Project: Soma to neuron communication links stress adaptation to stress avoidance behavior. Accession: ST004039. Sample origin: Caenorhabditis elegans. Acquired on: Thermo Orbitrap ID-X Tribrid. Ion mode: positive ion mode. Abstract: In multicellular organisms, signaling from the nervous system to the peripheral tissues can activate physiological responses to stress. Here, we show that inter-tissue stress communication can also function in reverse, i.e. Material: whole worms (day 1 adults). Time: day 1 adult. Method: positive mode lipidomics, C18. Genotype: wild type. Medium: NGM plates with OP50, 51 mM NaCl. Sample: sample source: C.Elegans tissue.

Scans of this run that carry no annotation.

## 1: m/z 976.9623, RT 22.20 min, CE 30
strong (>30%): 507.3242 106.0285 193.7668 105.9890

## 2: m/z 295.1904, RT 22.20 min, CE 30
strong (>30%): 108.0512 120.8762 282.8860 158.0300 84.0481

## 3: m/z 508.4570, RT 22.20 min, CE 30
strong (>30%): 88.1121 144.1794 65.8973 223.0637 247.7572

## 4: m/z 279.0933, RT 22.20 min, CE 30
strong (>30%): 149.0232
medium (5-30%): 279.0943 217.9234 158.8410

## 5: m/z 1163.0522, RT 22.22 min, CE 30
strong (>30%): 889.7968 169.5423 258.5796 206.2963

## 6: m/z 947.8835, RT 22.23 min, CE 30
strong (>30%): 643.9295 335.2899 352.7242

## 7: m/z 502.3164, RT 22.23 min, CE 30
strong (>30%): 88.1119
medium (5-30%): 102.1277 406.0780 59.3568

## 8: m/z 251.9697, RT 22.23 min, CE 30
strong (>30%): 102.1274
medium (5-30%): 55.2473 153.7685 108.0608 173.0135 212.4075

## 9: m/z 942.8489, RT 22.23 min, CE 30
strong (>30%): 190.1579 133.6813

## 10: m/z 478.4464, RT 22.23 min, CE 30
strong (>30%): 88.1119

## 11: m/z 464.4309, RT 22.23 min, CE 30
strong (>30%): 74.0963
medium (5-30%): 88.1118 457.2173 316.6645

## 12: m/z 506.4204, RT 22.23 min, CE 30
strong (>30%): 88.1120 258.7973 101.0028

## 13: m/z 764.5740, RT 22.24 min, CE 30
strong (>30%): 102.1275
weak (<5%): 171.9780

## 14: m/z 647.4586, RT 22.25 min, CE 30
strong (>30%): 647.4585
medium (5-30%): 642.1042 441.2914 627.8196 180.8238 129.9363 209.0550

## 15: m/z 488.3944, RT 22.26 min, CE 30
strong (>30%): 184.5409 88.1115 116.6058 89.7470 66.5758

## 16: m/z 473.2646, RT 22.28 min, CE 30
strong (>30%): 59.0603 87.2615 102.1277 132.2718 52.4935 219.6749
medium (5-30%): 178.1029 72.5978 415.5817

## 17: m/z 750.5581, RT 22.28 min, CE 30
strong (>30%): 88.1120

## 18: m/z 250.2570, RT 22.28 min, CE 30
strong (>30%): 132.1377 133.1417
medium (5-30%): 118.1227 119.1256

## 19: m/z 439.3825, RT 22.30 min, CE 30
strong (>30%): 89.0598 240.1533 130.3878 187.7226

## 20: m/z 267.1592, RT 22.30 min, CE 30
strong (>30%): 132.8971 177.0986 92.8757 235.9033 74.0330 196.0777 72.9876 129.0227 107.1334 81.8689 115.8364 140.1324 201.1653 227.9588 244.1906 66.9078 182.9982 141.8306 223.2409 66.9643 85.8945 89.0468

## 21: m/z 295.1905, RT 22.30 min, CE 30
strong (>30%): 70.3299 132.7698 272.7699 74.2655 84.3641 76.4032

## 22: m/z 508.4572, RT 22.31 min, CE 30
strong (>30%): 88.1119 162.1855 162.0892 74.3711

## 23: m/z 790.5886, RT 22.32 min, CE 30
strong (>30%): 133.0865 184.0736 230.0573 89.0599 670.7061 130.1017 363.7656 279.9962

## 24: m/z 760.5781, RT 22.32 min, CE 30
strong (>30%): 133.0862 89.0598 184.0735 218.1467

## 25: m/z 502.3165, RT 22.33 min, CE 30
strong (>30%): 88.1118
medium (5-30%): 102.1275 57.2758 127.6774 137.4039 80.6839 167.1827

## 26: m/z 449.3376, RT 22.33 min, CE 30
strong (>30%): 58.4696 75.2528 60.9576 312.6556 163.6630

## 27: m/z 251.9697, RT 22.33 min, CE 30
strong (>30%): 102.1273
medium (5-30%): 64.6966 104.0461

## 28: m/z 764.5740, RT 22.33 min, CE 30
strong (>30%): 102.1276

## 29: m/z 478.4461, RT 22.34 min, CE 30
strong (>30%): 88.1119

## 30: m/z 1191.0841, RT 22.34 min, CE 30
strong (>30%): 1037.7808 629.0926 133.0114 985.3532 434.0869 1176.8632 194.9871 394.8837 465.9773 704.5732 411.9614 628.0796 806.0165 526.8898 146.1596 254.7885 1040.6543 202.1694 377.3087 584.2353 1017.7441 441.9227
